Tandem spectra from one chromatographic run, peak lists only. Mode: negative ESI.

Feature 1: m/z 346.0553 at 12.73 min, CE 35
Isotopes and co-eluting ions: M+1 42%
78.9575 : 100, 96.9678 : 59, 166.0526 : 57, 201.2039 : 59, 212.1868 : 49
233.0520 : 42

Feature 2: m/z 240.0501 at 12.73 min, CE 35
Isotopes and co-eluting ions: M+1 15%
110.0232 : 100, 128.0337 : 7

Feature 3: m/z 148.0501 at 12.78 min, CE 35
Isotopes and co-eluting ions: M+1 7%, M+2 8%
52.8722 : 80, 54.3555 : 87, 65.6555 : 89, 92.4254 : 87, 100.3576 : 84
140.9788 : 100

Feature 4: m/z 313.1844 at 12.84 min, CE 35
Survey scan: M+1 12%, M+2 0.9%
145.0966 : 100

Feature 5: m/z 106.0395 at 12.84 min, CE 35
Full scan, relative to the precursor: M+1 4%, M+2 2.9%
64.0177 : 8, 65.0130 : 14, 79.0286 : 1, 102.8612 : 1, 106.0395 : 100

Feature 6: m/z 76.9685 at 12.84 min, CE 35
59.9657 : 1, 76.9685 : 100

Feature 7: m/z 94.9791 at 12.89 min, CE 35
76.9685 : 100, 94.9790 : 50

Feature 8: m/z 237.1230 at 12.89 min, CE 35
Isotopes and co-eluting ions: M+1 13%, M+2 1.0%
51.9130 : 1, 55.9904 : 1, 139.1788 : 1, 193.1327 : 15, 237.1233 : 100

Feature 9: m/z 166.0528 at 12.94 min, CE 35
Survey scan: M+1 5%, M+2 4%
79.9558 : 37, 80.9636 : 3, 166.0528 : 100

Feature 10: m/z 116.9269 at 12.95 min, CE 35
60.9917 : 1, 73.0280 : 3, 99.9243 : 21, 116.9269 : 100

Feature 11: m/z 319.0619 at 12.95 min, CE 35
145.0966 : 100, 154.9458 : 19, 172.9563 : 21

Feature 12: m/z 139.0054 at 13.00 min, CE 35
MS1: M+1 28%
73.0279 : 20, 78.9576 : 100, 109.9872 : 6, 112.9978 : 7, 113.9333 : 16

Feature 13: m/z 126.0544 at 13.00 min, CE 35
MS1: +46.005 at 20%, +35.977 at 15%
60.2076 : 69, 79.9557 : 100

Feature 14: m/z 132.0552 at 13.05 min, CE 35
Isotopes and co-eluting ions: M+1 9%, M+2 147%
71.0122 : 18, 81.0888 : 6, 106.0397 : 7, 108.0094 : 7, 115.0019 : 28
115.9190 : 100

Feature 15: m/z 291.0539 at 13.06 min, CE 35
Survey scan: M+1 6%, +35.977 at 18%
145.0966 : 100, 163.0473 : 7, 181.0581 : 14, 287.0226 : 16

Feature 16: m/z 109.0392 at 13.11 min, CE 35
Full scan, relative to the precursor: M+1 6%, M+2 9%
55.5163 : 82, 55.7627 : 100, 57.7824 : 77, 69.7482 : 87, 69.9498 : 91
70.6053 : 91, 71.2621 : 80, 75.3741 : 92, 78.9578 : 93

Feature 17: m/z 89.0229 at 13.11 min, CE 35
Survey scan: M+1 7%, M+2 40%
52.7160 : 3, 53.1777 : 3, 61.2319 : 3, 63.7212 : 3, 65.1299 : 3
70.8332 : 3, 73.0101 : 9, 84.5905 : 3, 89.0229 : 100

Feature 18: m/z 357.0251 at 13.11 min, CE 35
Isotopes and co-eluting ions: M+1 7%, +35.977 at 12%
60.9546 : 8, 117.1005 : 9, 119.9206 : 10, 136.8681 : 9, 145.0966 : 100
166.0522 : 11, 171.9588 : 17, 188.9372 : 55, 206.9485 : 68, 219.0323 : 10
280.1606 : 10, 287.0233 : 21, 327.0143 : 42

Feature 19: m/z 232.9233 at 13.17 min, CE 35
214.9112 : 100, 232.9230 : 73

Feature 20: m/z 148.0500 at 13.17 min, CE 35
59.3326 : 73, 71.0828 : 63, 106.0399 : 100, 121.0278 : 84

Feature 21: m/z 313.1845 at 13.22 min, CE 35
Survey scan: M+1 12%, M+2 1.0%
145.0966 : 100

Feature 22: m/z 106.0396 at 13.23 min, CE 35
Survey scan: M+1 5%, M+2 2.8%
64.0178 : 7, 65.0131 : 14, 89.0143 : 2, 106.0396 : 100

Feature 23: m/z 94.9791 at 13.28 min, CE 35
76.9685 : 100, 94.9791 : 49

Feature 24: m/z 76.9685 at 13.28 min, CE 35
58.9704 : 1, 59.9658 : 1, 76.9685 : 100

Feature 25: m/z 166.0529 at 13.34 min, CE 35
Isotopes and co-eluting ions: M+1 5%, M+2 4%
79.9558 : 37, 80.9637 : 3, 166.0529 : 100

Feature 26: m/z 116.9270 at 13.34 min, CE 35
73.0279 : 2, 99.9243 : 21, 116.9270 : 100

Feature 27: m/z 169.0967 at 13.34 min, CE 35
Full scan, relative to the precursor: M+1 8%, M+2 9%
51.9103 : 3, 63.0662 : 3, 71.0125 : 8, 103.9058 : 4, 125.0952 : 7
145.1873 : 4, 169.0969 : 100

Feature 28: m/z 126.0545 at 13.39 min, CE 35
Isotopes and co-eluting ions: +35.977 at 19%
51.9802 : 91, 64.1527 : 100, 117.3013 : 98

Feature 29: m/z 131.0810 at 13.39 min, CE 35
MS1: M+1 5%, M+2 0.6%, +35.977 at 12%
53.9063 : 1, 56.9486 : 1, 87.0434 : 2, 89.0129 : 2, 131.0811 : 100

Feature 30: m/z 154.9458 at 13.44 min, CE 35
76.9683 : 1, 136.9352 : 1, 136.9471 : 1, 154.9457 : 100

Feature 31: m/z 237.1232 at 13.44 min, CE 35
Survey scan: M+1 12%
62.9306 : 2, 70.9085 : 2, 97.8783 : 2, 113.0406 : 2, 193.1329 : 14
237.1236 : 100

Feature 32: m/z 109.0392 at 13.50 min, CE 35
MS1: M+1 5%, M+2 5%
52.4341 : 50, 63.2095 : 62, 68.0125 : 100, 83.0123 : 69, 93.0339 : 69

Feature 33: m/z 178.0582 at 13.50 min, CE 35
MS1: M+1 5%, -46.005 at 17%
67.0286 : 1, 79.9560 : 1, 81.0444 : 3, 102.8800 : 1, 106.0394 : 1
108.0552 : 4, 110.0708 : 3, 112.0392 : 3, 130.0371 : 3, 146.0313 : 1
148.0477 : 14, 176.0425 : 7, 178.0585 : 100

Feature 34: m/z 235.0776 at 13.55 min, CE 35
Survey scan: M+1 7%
90.0058 : 4, 178.0583 : 100, 187.0556 : 5, 193.0692 : 18, 195.0850 : 28
216.9108 : 7, 220.1464 : 8, 233.0614 : 11, 235.0776 : 4

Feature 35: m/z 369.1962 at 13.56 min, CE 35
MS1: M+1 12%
131.0811 : 100, 156.0764 : 7, 173.1029 : 60

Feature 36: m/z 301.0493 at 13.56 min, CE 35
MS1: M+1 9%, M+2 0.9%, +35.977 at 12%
178.0583 : 100, 195.0850 : 14, 284.0223 : 5

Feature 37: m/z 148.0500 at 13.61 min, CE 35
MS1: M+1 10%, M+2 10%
53.3456 : 76, 62.4558 : 73, 66.7450 : 80, 71.5168 : 85, 80.8280 : 72
87.8660 : 84, 102.7949 : 100, 106.7057 : 77, 110.9416 : 85

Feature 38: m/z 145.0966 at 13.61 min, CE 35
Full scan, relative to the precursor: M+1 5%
56.9943 : 2, 71.0121 : 1, 77.0130 : 1, 83.0488 : 1, 101.0593 : 3
118.0394 : 3, 125.1642 : 1, 128.0702 : 1, 145.0966 : 100

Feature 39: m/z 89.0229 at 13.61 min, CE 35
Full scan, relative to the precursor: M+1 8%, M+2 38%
71.0123 : 5, 73.0100 : 7, 75.0927 : 4, 89.0228 : 100

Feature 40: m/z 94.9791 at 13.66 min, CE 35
76.9685 : 100, 94.9791 : 46

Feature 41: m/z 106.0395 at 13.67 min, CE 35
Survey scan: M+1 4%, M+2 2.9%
64.0177 : 9, 65.0130 : 12, 106.0395 : 100

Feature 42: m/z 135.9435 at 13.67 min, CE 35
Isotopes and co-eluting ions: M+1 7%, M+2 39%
109.9404 : 100, 135.9435 : 78

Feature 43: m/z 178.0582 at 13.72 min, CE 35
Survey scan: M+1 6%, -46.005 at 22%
87.0071 : 70, 103.9647 : 44, 140.9760 : 44, 156.9192 : 60, 161.0435 : 100

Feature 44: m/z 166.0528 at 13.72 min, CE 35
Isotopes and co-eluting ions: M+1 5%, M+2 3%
79.9558 : 36, 80.9637 : 3, 166.0529 : 100

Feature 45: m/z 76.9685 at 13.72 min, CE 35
58.9704 : 1, 59.9658 : 1, 76.9685 : 100

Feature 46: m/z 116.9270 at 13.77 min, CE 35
60.9916 : 1, 73.0280 : 3, 99.9243 : 22, 116.9269 : 100

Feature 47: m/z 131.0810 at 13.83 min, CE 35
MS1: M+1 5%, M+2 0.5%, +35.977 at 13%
86.9618 : 1, 87.0436 : 3, 89.0127 : 1, 90.9484 : 1, 113.9257 : 1
131.0810 : 100

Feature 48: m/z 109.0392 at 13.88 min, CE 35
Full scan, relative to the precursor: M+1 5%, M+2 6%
51.4913 : 40, 59.7943 : 60, 67.6309 : 54, 68.2798 : 56, 75.1982 : 51
83.0124 : 100, 103.9790 : 57, 105.0962 : 57

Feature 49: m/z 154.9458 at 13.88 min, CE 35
76.9684 : 1, 94.9788 : 1, 136.9353 : 1, 136.9482 : 1, 154.9457 : 100

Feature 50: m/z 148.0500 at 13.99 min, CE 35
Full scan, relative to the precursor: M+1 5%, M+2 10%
57.0778 : 75, 67.9147 : 71, 72.0922 : 100, 106.0395 : 88, 106.9018 : 88

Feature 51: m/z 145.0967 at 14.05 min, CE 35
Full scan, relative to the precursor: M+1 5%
56.9944 : 11, 71.0489 : 2, 80.0100 : 2, 100.9839 : 2, 101.0592 : 4
101.0711 : 1, 118.0392 : 7, 145.0967 : 100

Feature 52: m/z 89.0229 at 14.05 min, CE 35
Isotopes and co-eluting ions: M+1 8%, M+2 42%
73.0100 : 9, 74.9890 : 4, 81.0879 : 4, 89.0228 : 100

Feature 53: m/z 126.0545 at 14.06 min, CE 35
68.9694 : 65, 74.9704 : 55, 77.0896 : 63, 79.9557 : 100

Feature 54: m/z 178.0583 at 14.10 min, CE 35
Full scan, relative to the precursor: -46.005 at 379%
56.9943 : 69, 87.0075 : 82, 108.9333 : 52, 122.9660 : 94, 136.9674 : 60
156.9200 : 100, 160.8982 : 61, 160.9732 : 55

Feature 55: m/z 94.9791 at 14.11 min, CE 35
76.9685 : 100, 94.9791 : 50

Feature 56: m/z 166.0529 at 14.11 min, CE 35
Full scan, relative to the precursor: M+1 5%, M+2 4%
79.9558 : 36, 80.9636 : 3, 166.0529 : 100

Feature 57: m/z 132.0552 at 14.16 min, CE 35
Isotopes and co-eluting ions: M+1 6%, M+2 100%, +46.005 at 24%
51.9856 : 5, 69.0598 : 6, 71.0123 : 10, 76.0960 : 6, 77.9978 : 8
91.0289 : 9, 106.0393 : 11, 115.0021 : 22, 115.9194 : 100

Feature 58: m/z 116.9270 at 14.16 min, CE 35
73.0281 : 3, 99.9242 : 21, 116.9269 : 100

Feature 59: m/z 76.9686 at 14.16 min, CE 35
58.9704 : 1, 59.9658 : 1, 76.9685 : 100

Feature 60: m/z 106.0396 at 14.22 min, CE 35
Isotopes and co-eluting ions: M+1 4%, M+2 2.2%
64.0178 : 9, 65.0130 : 12, 97.8759 : 1, 106.0395 : 100

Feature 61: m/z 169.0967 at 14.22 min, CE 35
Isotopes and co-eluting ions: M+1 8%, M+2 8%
71.0125 : 7, 125.0958 : 7, 169.0969 : 100

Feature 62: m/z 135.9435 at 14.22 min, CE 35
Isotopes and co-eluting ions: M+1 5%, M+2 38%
96.0317 : 6, 109.9405 : 100, 135.9433 : 65

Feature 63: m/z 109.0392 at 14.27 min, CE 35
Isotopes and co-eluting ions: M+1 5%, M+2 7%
74.1185 : 100

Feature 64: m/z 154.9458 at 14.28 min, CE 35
76.9686 : 1, 136.9483 : 1, 154.9456 : 100

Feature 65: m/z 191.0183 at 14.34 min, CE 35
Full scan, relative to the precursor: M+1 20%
56.8913 : 10, 85.0279 : 27, 87.0073 : 55, 111.0071 : 100, 129.0178 : 18

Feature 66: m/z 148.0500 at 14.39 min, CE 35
54.2643 : 63, 57.9512 : 80, 65.7713 : 69, 144.2473 : 100, 145.8837 : 80

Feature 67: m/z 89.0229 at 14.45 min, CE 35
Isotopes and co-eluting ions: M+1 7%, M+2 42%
73.0100 : 6, 86.0700 : 3, 89.0229 : 100

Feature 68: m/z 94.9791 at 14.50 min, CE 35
76.9685 : 100, 94.9791 : 51

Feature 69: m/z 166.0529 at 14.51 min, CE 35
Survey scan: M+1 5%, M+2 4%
79.9558 : 36, 80.9637 : 3, 166.0528 : 100

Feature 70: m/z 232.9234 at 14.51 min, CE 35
214.9108 : 100, 232.9229 : 64

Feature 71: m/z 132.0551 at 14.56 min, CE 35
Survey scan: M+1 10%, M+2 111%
60.0224 : 6, 65.0131 : 11, 71.0123 : 8, 91.0286 : 14, 115.0021 : 22
115.9192 : 100

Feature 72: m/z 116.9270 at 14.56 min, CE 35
60.9916 : 1, 73.0280 : 4, 99.9243 : 21, 116.9270 : 100

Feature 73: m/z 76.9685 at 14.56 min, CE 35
58.9704 : 1, 59.9658 : 1, 76.9685 : 100

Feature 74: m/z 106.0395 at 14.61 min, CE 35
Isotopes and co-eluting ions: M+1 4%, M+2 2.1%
64.0178 : 9, 65.0130 : 14, 79.0091 : 1, 106.0395 : 100

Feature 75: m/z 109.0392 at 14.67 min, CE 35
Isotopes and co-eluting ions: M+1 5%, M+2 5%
51.1970 : 59, 65.2299 : 58, 68.0127 : 100, 77.6750 : 60

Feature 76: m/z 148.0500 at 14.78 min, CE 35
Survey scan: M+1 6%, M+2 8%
62.4724 : 43, 62.8590 : 46, 66.6866 : 41, 74.0392 : 40, 81.3109 : 42
98.6367 : 52, 106.0393 : 100, 116.8425 : 48, 117.3797 : 47, 137.6653 : 50
143.6502 : 63

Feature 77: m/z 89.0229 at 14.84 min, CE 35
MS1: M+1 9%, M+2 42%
75.9942 : 3, 80.6202 : 3, 81.6732 : 4, 89.0229 : 100

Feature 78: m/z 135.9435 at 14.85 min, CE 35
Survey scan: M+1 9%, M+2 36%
109.9405 : 100, 135.9435 : 62

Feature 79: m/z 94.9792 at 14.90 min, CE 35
76.9685 : 100, 94.9791 : 51

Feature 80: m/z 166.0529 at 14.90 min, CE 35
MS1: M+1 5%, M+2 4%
79.9558 : 37, 80.9637 : 3, 166.0529 : 100

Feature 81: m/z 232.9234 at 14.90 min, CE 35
214.9098 : 100, 214.9288 : 21, 232.9223 : 70

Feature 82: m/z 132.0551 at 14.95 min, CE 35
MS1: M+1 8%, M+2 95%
65.0131 : 12, 68.9945 : 9, 71.0121 : 10, 91.0286 : 14, 106.0396 : 21
107.0601 : 7, 115.0020 : 21, 115.9191 : 100

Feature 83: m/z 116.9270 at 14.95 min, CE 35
60.9915 : 1, 73.0280 : 3, 99.9242 : 21, 116.9269 : 100

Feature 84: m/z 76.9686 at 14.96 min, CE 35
58.9704 : 1, 59.9658 : 1, 76.9685 : 100

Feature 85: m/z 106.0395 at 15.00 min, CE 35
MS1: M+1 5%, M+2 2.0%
55.0619 : 1, 64.0178 : 8, 65.0130 : 12, 106.0395 : 100

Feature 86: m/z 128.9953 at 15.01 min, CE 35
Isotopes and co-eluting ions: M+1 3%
58.9925 : 64, 68.9943 : 75, 76.0634 : 3, 85.0280 : 10, 128.9954 : 100

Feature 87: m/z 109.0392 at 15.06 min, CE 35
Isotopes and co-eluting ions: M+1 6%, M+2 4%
61.7962 : 95, 67.9574 : 96, 87.4588 : 87, 90.0847 : 100

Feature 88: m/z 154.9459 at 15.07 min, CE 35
64.9270 : 1, 76.9684 : 1, 136.9352 : 1, 136.9469 : 1, 154.9457 : 100

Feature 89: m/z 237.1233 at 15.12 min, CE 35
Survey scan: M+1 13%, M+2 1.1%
55.9703 : 2, 75.9364 : 2, 137.0702 : 2, 147.8073 : 2, 193.1335 : 13
237.1234 : 100

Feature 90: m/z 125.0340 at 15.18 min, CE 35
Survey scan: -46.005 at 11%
65.9970 : 27, 74.1045 : 25, 75.0549 : 27, 83.9558 : 31, 85.0078 : 28
125.0342 : 100

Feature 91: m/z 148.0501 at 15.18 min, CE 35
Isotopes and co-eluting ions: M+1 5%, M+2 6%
51.0378 : 48, 106.0396 : 94, 121.0278 : 100, 142.0072 : 63

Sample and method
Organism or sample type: Mus musculus
Mass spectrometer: Thermo Q Exactive Orbitrap
Genotype: wild type
Method: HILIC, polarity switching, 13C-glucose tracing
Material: placenta
Sample: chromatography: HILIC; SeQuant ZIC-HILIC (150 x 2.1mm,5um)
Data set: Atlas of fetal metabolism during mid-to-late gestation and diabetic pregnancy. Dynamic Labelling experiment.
